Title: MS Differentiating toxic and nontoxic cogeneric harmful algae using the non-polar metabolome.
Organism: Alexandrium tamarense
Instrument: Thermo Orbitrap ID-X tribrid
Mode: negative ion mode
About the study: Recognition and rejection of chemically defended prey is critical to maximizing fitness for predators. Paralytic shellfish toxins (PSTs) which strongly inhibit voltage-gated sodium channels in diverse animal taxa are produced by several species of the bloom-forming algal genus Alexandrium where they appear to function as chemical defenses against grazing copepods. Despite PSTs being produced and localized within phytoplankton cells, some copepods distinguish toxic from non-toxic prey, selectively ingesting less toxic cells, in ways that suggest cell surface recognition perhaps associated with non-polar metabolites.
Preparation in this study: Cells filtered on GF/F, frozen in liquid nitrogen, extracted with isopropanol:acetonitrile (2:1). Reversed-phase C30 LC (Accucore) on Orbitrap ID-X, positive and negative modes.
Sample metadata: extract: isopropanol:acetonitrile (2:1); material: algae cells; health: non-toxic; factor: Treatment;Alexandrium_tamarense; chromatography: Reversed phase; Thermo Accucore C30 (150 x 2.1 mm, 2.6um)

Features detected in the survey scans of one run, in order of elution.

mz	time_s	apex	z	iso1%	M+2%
981.177	146	1.4e5	-	-	-
1297.624	146	1.3e5	1	74	-
967.568	146	1.3e5	-	-	-
618.364	146	1.2e5	-	-	-
868.501	146	1.1e5	-	-	-
325.275	146	1.1e5	-	-	-
842.564	146	1.0e5	-	-	-
692.552	146	9.9e4	-	-	-
441.370	146	9.5e4	-	-	-
755.404	146	9.2e4	-	-	-
440.998	146	8.5e4	-	-	-
313.079	146	8.2e4	-	-	-
861.532	146	7.5e4	-	-	-
713.402	146	7.4e4	-	-	-
403.267	147	4.2e5	1	23	-
908.575	147	2.1e5	1	45	88
867.559	147	2.0e5	1	62	-
826.533	147	1.5e5	1	65	-
1008.606	147	1.4e5	-	-	-
756.482	147	1.4e5	1	63	-
1095.155	147	1.3e5	-	-	-
947.502	147	1.3e5	-	-	-
226.995	147	9.9e4	-	-	-
540.273	147	9.8e4	-	-	-
868.522	147	9.7e4	-	-	-
547.022	147	9.4e4	-	-	-
958.521	147	8.7e4	-	-	-
451.039	147	8.4e4	-	-	-
213.015	147	8.4e4	-	-	-
896.547	147	7.6e4	-	-	-
435.007	147	7.5e4	-	-	-
209.004	147	7.3e4	-	-	-
970.626	148	3.8e5	1	75	22
710.425	148	3.1e5	1	48	31
438.267	148	2.1e5	-	-	-
976.555	148	1.1e5	-	-	-
402.271	148	1.1e5	-	-	-
862.569	148	1.1e5	-	-	-
273.017	148	9.6e4	-	-	-
497.025	148	8.7e4	-	-	-
475.358	148	7.5e4	-	-	-
877.499	148	4.0e5	1	35	-
695.453	148	2.2e5	1	52	-
423.007	148	9.7e4	-	-	-
351.008	148	8.2e4	-	-	-
601.029	148	7.4e4	-	-	-
929.359	149	3.2e5	1	54	-
953.047	149	2.4e5	-	-	-
441.203	149	1.8e5	-	-	-
903.525	149	1.8e5	1	57	-
405.268	149	1.5e5	-	-	-
1027.554	149	9.9e4	-	-	-
368.999	149	9.6e4	-	-	-
194.989	149	8.7e4	-	-	-
469.030	149	8.2e4	-	-	-
623.142	149	7.7e4	-	-	-
948.505	149	7.5e4	-	-	-
848.553	149	4.0e5	-	-	-
842.422	149	2.1e5	1	33	-
930.574	149	1.9e5	1	70	-
683.416	149	1.5e5	1	41	-
755.470	149	1.2e5	-	-	-
831.546	149	9.2e4	-	-	-
415.021	149	7.4e4	-	-	-
417.017	149	7.1e4	-	-	-
595.421	150	2.6e5	1	40	-
913.601	150	2.0e5	1	42	-
929.542	150	1.5e5	2	106	-
524.278	150	9.6e4	-	-	-
485.349	150	9.1e4	-	-	-
631.396	150	8.4e4	-	-	-
742.444	150	2.9e5	1	47	-
952.545	150	2.1e5	-	-	-
897.570	150	1.5e5	1	70	-
912.562	150	1.5e5	-	-	-
856.437	150	1.2e5	-	-	-
1299.638	150	1.1e5	1	69	-
487.020	150	1.0e5	-	-	-
548.361	150	9.9e4	-	-	-
657.375	151	2.4e5	1	46	-
781.420	151	2.0e5	1	41	-
849.557	151	1.9e5	-	-	-
872.575	151	1.8e5	1	41	-
830.543	151	1.7e5	-	-	-
744.454	151	1.6e5	1	40	-
373.010	151	1.4e5	-	-	-
355.019	151	1.3e5	-	-	-
405.017	151	1.2e5	-	-	-
1019.590	151	1.1e5	1	57	-
1860.093	151	9.6e4	-	-	-
659.391	151	8.7e4	-	-	-
833.423	151	8.2e4	-	-	-
819.490	151	7.4e4	-	-	-
355.321	151	7.2e4	-	-	-
962.637	151	4.0e5	1	58	-
898.605	151	2.3e5	1	77	-
815.508	151	1.3e5	1	55	-
311.259	151	1.1e5	-	-	-
789.493	151	1.0e5	-	-	-
995.193	151	1.0e5	1	52	-
